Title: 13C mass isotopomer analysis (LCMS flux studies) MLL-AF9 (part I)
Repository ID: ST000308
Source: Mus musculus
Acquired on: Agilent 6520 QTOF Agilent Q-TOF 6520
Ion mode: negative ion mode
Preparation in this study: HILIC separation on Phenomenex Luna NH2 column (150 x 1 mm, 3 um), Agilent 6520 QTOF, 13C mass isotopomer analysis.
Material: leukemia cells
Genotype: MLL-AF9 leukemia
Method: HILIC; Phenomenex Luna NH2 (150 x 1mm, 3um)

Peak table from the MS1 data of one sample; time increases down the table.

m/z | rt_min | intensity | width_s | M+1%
171.058 | 4.68 | 2.1e3 | 25 | -
390.822 | 4.68 | 1.2e3 | 20 | -
171.100 | 4.70 | 1.7e3 | 48 | -
756.528 | 4.70 | 1.3e3 | 10 | -
492.341 | 4.73 | 2.9e3 | 33 | -
527.315 | 4.73 | 1.7e3 | 33 | -
227.200 | 4.73 | 1.5e3 | 106 | -
786.514 | 4.73 | 1.5e3 | 51 | -
424.787 | 4.73 | 1.2e3 | 25 | -
261.057 | 4.75 | 1.4e3 | 47 | -
256.235 | 4.75 | 1.4e3 | 66 | -
195.044 | 4.75 | 1.2e3 | 27 | -
147.043 | 4.76 | 2.9e3 | 25 | -
329.092 | 4.76 | 1.4e3 | 53 | -
702.534 | 4.76 | 1.4e3 | 33 | -
201.112 | 4.76 | 1.2e3 | 18 | -
825.553 | 4.78 | 1.8e3 | 61 | -
546.450 | 4.78 | 1.5e3 | 71 | -
795.528 | 4.80 | 1.4e3 | 43 | -
780.528 | 4.82 | 2.1e3 | 45 | -
395.092 | 4.82 | 1.3e3 | 39 | -
778.529 | 4.83 | 3.5e3 | 55 | -
787.535 | 4.83 | 1.3e3 | 67 | -
88.040 | 4.83 | 1.2e3 | 36 | -
848.644 | 4.85 | 1.3e3 | 26 | 80
281.248 | 4.85 | 1.3e3 | 49 | -
765.526 | 4.87 | 1.7e3 | 4 | -
145.086 | 4.90 | 3.2e3 | 21 | -
396.086 | 4.90 | 1.9e3 | 11 | 44
760.551 | 4.90 | 1.9e3 | 20 | -
204.085 | 4.90 | 1.3e3 | 21 | -
754.531 | 4.91 | 3.6e3 | 40 | -
396.090 | 4.91 | 1.4e3 | 13 | -
817.535 | 4.93 | 3.4e3 | 66 | -
61.988 | 4.93 | 3.3e3 | 18 | -
824.554 | 4.95 | 3.1e3 | 44 | -
660.464 | 4.95 | 1.5e3 | 6 | -
725.513 | 4.95 | 1.5e3 | 40 | -
239.075 | 4.95 | 1.4e3 | 8 | -
893.553 | 4.95 | 1.2e3 | 16 | -
759.556 | 4.96 | 1.7e3 | 58 | -
571.467 | 4.96 | 1.6e3 | 49 | -
307.112 | 4.96 | 1.3e3 | 17 | -
663.231 | 4.96 | 1.2e3 | 20 | -
755.542 | 4.98 | 3.4e3 | 38 | 65
468.152 | 4.98 | 2.5e3 | 27 | -
620.292 | 4.98 | 1.6e3 | 33 | -
129.091 | 5.00 | 2.5e3 | 47 | -
868.547 | 5.00 | 2.3e3 | 46 | -
823.574 | 5.00 | 1.5e3 | 90 | -
728.547 | 5.00 | 1.3e3 | 80 | -
758.554 | 5.01 | 1.7e3 | 75 | -
662.228 | 5.03 | 2.0e3 | 28 | -
546.129 | 5.03 | 1.8e3 | 27 | -
796.521 | 5.03 | 1.4e3 | 21 | -
130.083 | 5.05 | 1.4e3 | 12 | -
801.549 | 5.05 | 1.4e3 | 15 | -
753.535 | 5.06 | 4.4e3 | 41 | -
619.288 | 5.06 | 3.9e3 | 37 | -
724.507 | 5.06 | 2.4e3 | 42 | -
585.337 | 5.06 | 1.8e3 | 14 | -
239.073 | 5.06 | 1.4e3 | 11 | -
891.478 | 5.06 | 1.3e3 | 13 | -
307.109 | 5.06 | 1.2e3 | 15 | -
840.550 | 5.08 | 4.8e3 | 153 | 71
570.465 | 5.08 | 3.4e3 | 61 | -
839.539 | 5.08 | 2.4e3 | 35 | -
757.550 | 5.08 | 2.3e3 | 36 | -
815.537 | 5.08 | 1.9e3 | 22 | -
797.523 | 5.10 | 4.5e3 | 41 | 49
838.538 | 5.10 | 2.1e3 | 44 | -
864.577 | 5.10 | 1.6e3 | 44 | -
619.436 | 5.10 | 1.5e3 | 23 | -
686.476 | 5.11 | 3.3e3 | 71 | -
601.324 | 5.11 | 3.0e3 | 38 | 28
813.517 | 5.11 | 2.1e3 | 37 | -
812.515 | 5.11 | 1.8e3 | 34 | -
887.551 | 5.11 | 1.4e3 | 35 | -
141.017 | 5.11 | 1.4e3 | 13 | -
810.515 | 5.13 | 3.6e3 | 37 | -
598.306 | 5.13 | 3.5e3 | 39 | -
867.543 | 5.13 | 3.4e3 | 42 | -
782.504 | 5.13 | 1.8e3 | 27 | -
760.558 | 5.13 | 1.6e3 | 42 | -
891.487 | 5.13 | 1.3e3 | 15 | 68
723.506 | 5.15 | 2.9e3 | 39 | -
572.466 | 5.15 | 1.9e3 | 63 | -
674.488 | 5.15 | 1.3e3 | 140 | -
128.035 | 5.16 | 1.6e3 | 42 | -
445.135 | 5.16 | 1.5e3 | 15 | -
795.506 | 5.18 | 3.4e3 | 28 | -
688.551 | 5.18 | 3.3e3 | 34 | -
377.086 | 5.18 | 1.5e3 | 28 | -
239.075 | 5.18 | 1.4e3 | 35 | -
600.233 | 5.20 | 1.5e3 | 7 | 54
230.984 | 5.20 | 1.5e3 | 15 | -
675.494 | 5.20 | 1.4e3 | 82 | -
149.986 | 5.20 | 1.2e3 | 24 | -
217.031 | 5.21 | 5.0e3 | 44 | -
837.533 | 5.21 | 3.6e3 | 38 | -
